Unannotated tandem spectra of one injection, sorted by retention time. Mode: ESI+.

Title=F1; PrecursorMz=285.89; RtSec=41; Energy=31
Product m/z           relative abundance
90.14                 75
156.15                89
267.98                999
END

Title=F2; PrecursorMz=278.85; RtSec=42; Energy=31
Product m/z           relative abundance
145.17                33
205.07                33
221.28                120
225.00                26
242.98                103
260.92                999
END

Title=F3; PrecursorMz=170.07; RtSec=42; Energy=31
Product m/z           relative abundance
56.26                 45
72.13                 141
74.07                 356
75.07                 24
78.06                 999
79.12                 35
102.16                38
123.04                32
124.09                23
134.09                62
141.21                28
151.10                124
152.06                713
153.13                55
END

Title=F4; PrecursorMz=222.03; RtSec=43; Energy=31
Product m/z           relative abundance
204.17                999
END

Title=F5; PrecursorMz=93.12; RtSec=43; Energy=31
Product m/z           relative abundance
57.21                 93
75.09                 999
END

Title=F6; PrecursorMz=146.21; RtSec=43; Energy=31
Product m/z           relative abundance
60.14                 999
61.20                 22
85.10                 94
87.07                 764
88.01                 22
127.04                76
128.10                25
130.04                23
END

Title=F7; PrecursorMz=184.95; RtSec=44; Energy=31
Product m/z           relative abundance
75.14                 45
86.14                 142
93.08                 999
138.14                23
166.07                34
167.08                22
END

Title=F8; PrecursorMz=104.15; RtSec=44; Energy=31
Product m/z           relative abundance
58.19                 205
86.15                 999
END

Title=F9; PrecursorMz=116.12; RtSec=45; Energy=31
Product m/z           relative abundance
70.13                 999
END

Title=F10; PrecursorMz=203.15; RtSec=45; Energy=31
Product m/z           relative abundance
70.13                 47
88.13                 373
115.30                67
116.13                545
117.19                24
133.13                63
158.14                999
159.14                70
172.16                107
185.07                45
186.13                24
END

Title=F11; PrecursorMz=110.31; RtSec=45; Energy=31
Product m/z           relative abundance
55.16                 334
68.07                 731
82.26                 999
83.11                 910
93.22                 394
END

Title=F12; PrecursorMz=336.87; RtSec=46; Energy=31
Product m/z           relative abundance
116.14                999
204.14                30
222.00                248
END

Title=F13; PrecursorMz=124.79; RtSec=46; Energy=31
Product m/z           relative abundance
57.26                 83
68.19                 58
69.18                 135
79.03                 64
80.07                 178
81.22                 390
82.19                 239
83.18                 21
89.25                 36
93.27                 38
95.52                 117
96.35                 464
97.15                 999
98.26                 21
106.24                136
107.09                589
108.17                66
108.99                72
END

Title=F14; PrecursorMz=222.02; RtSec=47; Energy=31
Product m/z           relative abundance
204.04                999
END

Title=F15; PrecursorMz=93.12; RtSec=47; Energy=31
Product m/z           relative abundance
57.14                 59
75.24                 999
END

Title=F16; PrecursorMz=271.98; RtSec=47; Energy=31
Product m/z           relative abundance
93.17                 60
254.87                999
END

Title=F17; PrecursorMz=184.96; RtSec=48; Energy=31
Product m/z           relative abundance
75.15                 51
86.25                 110
93.06                 999
110.05                76
124.95                40
139.12                39
142.09                52
157.15                31
166.09                27
167.05                108
END

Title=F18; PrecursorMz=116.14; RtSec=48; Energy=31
Product m/z           relative abundance
70.11                 999
END

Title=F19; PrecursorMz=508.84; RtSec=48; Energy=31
Product m/z           relative abundance
255.00                999
324.97                52
346.42                114
379.98                26
402.25                28
404.03                22
416.05                231
416.85                260
END

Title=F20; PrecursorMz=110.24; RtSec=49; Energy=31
Product m/z           relative abundance
66.99                 50
68.11                 21
81.04                 38
82.11                 41
93.12                 999
101.26                40
END

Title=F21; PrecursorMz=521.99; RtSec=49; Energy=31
Product m/z           relative abundance
324.96                634
342.83                62
485.55                66
486.60                999
503.93                21
504.69                68
END

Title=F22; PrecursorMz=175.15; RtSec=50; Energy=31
Product m/z           relative abundance
70.19                 25
112.07                999
115.28                23
116.14                22
129.02                780
140.00                20
157.10                256
158.19                27
END

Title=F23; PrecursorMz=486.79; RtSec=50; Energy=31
Product m/z           relative abundance
144.94                37
162.86                72
168.27                69
209.09                39
235.01                49
236.98                45
246.27                46
270.25                39
323.93                103
324.91                999
327.79                112
329.14                50
330.99                82
332.19                70
382.86                85
384.27                61
391.10                53
402.10                85
404.58                68
468.07                56
469.31                69
478.51                51
END

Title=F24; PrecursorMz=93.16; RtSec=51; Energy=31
Product m/z           relative abundance
57.22                 86
75.20                 999
END

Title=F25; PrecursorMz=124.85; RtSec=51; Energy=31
Product m/z           relative abundance
67.22                 34
68.11                 101
69.07                 81
79.17                 45
80.22                 25
81.16                 139
82.10                 75
83.09                 92
96.06                 198
97.15                 415
98.14                 35
106.02                231
107.08                999
108.13                91
125.00                114
END

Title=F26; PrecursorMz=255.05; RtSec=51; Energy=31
Product m/z           relative abundance
123.17                999
END

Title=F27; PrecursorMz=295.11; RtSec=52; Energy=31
Product m/z           relative abundance
149.06                39
166.05                999
END

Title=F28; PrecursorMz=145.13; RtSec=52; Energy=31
Product m/z           relative abundance
85.13                 999
86.16                 71
99.15                 82
103.10                48
126.18                24
127.05                641
END

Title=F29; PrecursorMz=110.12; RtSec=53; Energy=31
Product m/z           relative abundance
67.23                 124
68.05                 53
78.79                 21
81.07                 158
82.12                 95
83.16                 61
93.05                 999
END

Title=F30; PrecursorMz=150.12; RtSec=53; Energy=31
Product m/z           relative abundance
87.24                 73
90.07                 118
93.27                 51
94.15                 44
101.88                127
103.18                133
104.05                106
105.20                257
107.13                134
108.09                84
109.19                230
113.92                58
117.16                56
121.23                439
122.57                352
123.27                141
131.25                221
132.08                776
133.17                992
134.24                46
141.59                139
150.13                999
END

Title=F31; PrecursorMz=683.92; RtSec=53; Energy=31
Product m/z           relative abundance
251.12                83
317.42                43
324.31                109
324.95                433
341.02                56
428.69                123
429.38                71
443.96                45
444.81                105
486.42                999
487.02                614
503.02                58
503.81                84
510.38                53
537.19                39
538.15                214
595.22                67
605.96                41
613.04                49
648.35                550
648.97                38
666.60                314
END

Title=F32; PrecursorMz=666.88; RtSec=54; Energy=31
Product m/z           relative abundance
267.07                351
325.12                391
370.45                262
427.91                512
429.36                558
443.08                318
533.38                401
576.45                140
638.38                294
648.47                703
649.28                258
657.26                176
658.40                999
END

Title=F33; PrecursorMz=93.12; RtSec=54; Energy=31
Product m/z           relative abundance
57.12                 68
75.16                 999
END

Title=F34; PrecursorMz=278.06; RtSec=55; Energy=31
Product m/z           relative abundance
260.11                999
END

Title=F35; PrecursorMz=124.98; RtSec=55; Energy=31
Product m/z           relative abundance
57.32                 32
62.13                 21
68.17                 128
69.16                 104
79.10                 44
80.10                 28
81.17                 139
82.14                 172
83.20                 88
84.14                 115
95.16                 41
96.17                 92
97.19                 480
98.13                 110
106.15                262
107.08                999
108.11                297
109.10                22
125.14                45
END

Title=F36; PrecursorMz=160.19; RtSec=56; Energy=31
Product m/z           relative abundance
60.14                 772
61.19                 25
83.01                 66
101.06                999
102.15                48
142.12                23
END

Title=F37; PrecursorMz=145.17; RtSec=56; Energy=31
Product m/z           relative abundance
85.13                 999
86.12                 57
99.08                 78
103.20                50
127.06                695
END

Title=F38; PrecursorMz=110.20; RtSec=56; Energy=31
Product m/z           relative abundance
67.18                 164
68.22                 95
79.10                 23
81.25                 104
82.17                 116
83.22                 137
93.13                 999
94.15                 28
110.19                35
END

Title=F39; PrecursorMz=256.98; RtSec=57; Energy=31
Product m/z           relative abundance
238.32                77
239.12                999
END

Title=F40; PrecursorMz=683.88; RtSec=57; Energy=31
Product m/z           relative abundance
271.15                22
325.01                488
384.44                21
385.08                20
429.06                60
452.92                31
485.57                34
486.52                999
487.30                29
504.82                78
646.99                32
648.51                326
649.18                99
666.38                101
667.06                32
END

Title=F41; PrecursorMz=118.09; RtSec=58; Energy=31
Product m/z           relative abundance
72.12                 999
END

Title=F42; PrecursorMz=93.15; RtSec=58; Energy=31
Product m/z           relative abundance
57.11                 189
75.06                 999
END

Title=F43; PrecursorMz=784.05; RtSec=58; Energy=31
Product m/z           relative abundance
271.05                58
289.03                71
324.90                999
342.65                27
486.02                191
486.78                806
504.76                51
648.09                38
648.77                147
666.65                72
END

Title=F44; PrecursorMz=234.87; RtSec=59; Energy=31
Product m/z           relative abundance
72.14                 33
118.09                999
179.22                62
207.04                27
216.24                38
217.02                137
218.11                20
END

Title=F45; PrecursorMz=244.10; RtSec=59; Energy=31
Product m/z           relative abundance
112.09                999
END

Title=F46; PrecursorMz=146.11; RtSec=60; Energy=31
Product m/z           relative abundance
60.16                 135
85.14                 364
86.16                 327
87.09                 899
88.13                 31
99.14                 67
104.13                651
105.18                28
111.13                36
127.11                343
128.14                999
129.06                500
129.98                22
END

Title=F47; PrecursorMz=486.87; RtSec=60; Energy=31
Product m/z           relative abundance
244.10                999
END

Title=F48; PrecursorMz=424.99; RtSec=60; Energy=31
Product m/z           relative abundance
276.10                54
293.06                999
335.06                42
371.14                32
389.07                112
407.05                85
408.07                32
END

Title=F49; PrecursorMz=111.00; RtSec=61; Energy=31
Product m/z           relative abundance
55.29                 49
66.20                 22
67.04                 79
68.16                 269
69.15                 278
70.16                 35
81.05                 26
82.27                 202
83.11                 999
84.14                 259
93.12                 315
94.15                 120
111.05                108
END

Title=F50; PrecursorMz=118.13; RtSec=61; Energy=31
Product m/z           relative abundance
72.13                 999
END

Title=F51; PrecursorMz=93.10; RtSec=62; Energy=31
Product m/z           relative abundance
57.18                 115
75.05                 999
END

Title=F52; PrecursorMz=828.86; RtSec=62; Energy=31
Product m/z           relative abundance
324.70                169
342.63                90
372.44                42
487.14                164
587.05                63
612.99                109
649.03                164
766.22                143
805.08                128
810.49                999
END

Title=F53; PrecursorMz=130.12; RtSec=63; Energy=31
Product m/z           relative abundance
84.13                 999
112.04                331
END

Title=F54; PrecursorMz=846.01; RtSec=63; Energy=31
Product m/z           relative abundance
286.74                42
324.92                97
485.78                235
486.53                402
631.05                81
644.64                21
648.57                985
649.19                47
666.78                205
807.92                48
810.75                761
811.36                53
828.66                999
829.36                124
835.60                222
END

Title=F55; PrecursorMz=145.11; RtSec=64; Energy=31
Product m/z           relative abundance
85.15                 999
86.18                 58
99.11                 58
103.08                49
127.06                587
END

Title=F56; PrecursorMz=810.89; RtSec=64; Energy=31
Product m/z           relative abundance
271.04                88
288.55                254
324.52                218
325.27                367
455.52                68
485.66                116
486.62                999
487.27                20
492.28                65
568.39                123
612.02                101
612.97                31
648.92                95
736.75                118
745.81                46
754.29                84
777.06                26
782.46                153
789.18                48
791.19                83
792.07                114
END

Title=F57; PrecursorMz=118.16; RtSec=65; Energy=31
Product m/z           relative abundance
72.11                 999
END

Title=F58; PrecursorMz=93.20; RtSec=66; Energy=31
Product m/z           relative abundance
57.17                 143
75.05                 999
END

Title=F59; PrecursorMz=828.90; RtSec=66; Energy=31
Product m/z           relative abundance
248.13                33
288.59                34
324.94                786
485.12                92
486.04                116
486.73                999
504.75                216
612.73                101
648.81                761
680.22                201
739.23                55
765.08                313
766.23                88
774.80                122
808.16                118
810.92                664
END

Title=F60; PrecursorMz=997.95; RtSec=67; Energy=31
Product m/z           relative abundance
324.82                567
486.17                203
486.82                999
648.06                108
648.92                802
651.62                66
658.54                61
660.26                542
661.27                306
666.20                128
666.85                208
672.25                73
743.70                226
744.55                164
810.87                390
828.44                394
829.19                250
881.68                68
911.30                103
912.60                328
940.91                171
978.77                137
END

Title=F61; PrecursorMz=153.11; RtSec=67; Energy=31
Product m/z           relative abundance
107.10                191
136.15                999
END

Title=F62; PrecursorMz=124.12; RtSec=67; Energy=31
Product m/z           relative abundance
81.37                 11
97.21                 22
106.21                37
124.06                999
END

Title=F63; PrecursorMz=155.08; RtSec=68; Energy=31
Product m/z           relative abundance
107.18                92
108.12                279
109.09                287
136.09                63
137.10                999
138.05                949
END

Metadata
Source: Rattus norvegicus
Acquired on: Thermo Q Exactive Orbitrap
This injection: method: positive mode, reversed phase C18-PFP; material: brain tissue; chromatography: Reversed phase; ACE Excel 2 C18-PFP (100 x 2.1mm, 2um)
Study: Cocaine administration and withdrawal
Accession: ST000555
